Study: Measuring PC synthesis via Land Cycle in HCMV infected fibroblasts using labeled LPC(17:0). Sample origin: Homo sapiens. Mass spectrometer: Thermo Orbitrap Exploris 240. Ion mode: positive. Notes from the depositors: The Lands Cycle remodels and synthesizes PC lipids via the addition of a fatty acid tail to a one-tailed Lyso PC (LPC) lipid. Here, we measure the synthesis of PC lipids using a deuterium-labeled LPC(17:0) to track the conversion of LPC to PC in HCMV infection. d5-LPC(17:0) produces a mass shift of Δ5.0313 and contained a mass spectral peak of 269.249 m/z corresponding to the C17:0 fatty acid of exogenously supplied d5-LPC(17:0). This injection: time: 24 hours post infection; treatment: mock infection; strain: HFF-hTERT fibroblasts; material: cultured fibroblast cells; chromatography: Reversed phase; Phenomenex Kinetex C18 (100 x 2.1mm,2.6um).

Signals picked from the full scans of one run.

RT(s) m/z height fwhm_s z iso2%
446 762.623 5.8e6 5 1 14
446 739.600 4.4e6 10 1 -
446 680.479 3.8e6 5 1 10
446 716.558 2.4e6 12 1 -
446 723.569 1.6e6 5 1 -
446 722.526 1.2e6 5 1 -
446 790.573 7.6e5 12 - -
446 686.438 7.4e5 5 - -
447 740.519 4.9e6 5 1 7
447 780.552 4.5e6 6 1 -
447 762.501 1.5e6 5 1 -
447 577.519 9.3e5 6 1 -
448 734.569 3.9e7 10 1 10
448 774.542 4.5e6 6 1 -
448 823.600 1.9e6 15 1 -
448 802.534 1.0e6 5 1 -
449 801.615 2.8e7 10 1 14
449 796.584 2.2e7 10 1 15
449 786.590 2.0e6 13 - -
449 1265.845 1.8e6 4 1 35
449 721.645 1.7e6 8 1 -
449 1287.827 8.9e5 4 1 -
449 704.558 6.5e5 14 - -
449 777.615 1.6e7 12 1 13
449 565.566 2.5e6 5 1 -
449 1359.849 9.7e5 4 1 41
449 1337.867 8.4e5 4 1 37
450 750.542 1.2e7 6 1 14
450 733.621 7.2e6 7 1 11
450 772.524 4.0e6 6 1 -
450 818.566 1.3e6 9 1 -
450 755.603 1.1e6 8 1 -
450 794.506 6.6e5 6 1 -
451 688.527 7.3e5 6 1 -
453 760.584 3.0e8 11 1 13
453 744.553 1.7e7 6 1 -
453 782.566 1.6e7 10 1 -
453 766.534 4.3e6 6 1 -
453 822.600 3.3e6 14 - -
453 766.573 3.1e6 11 1 -
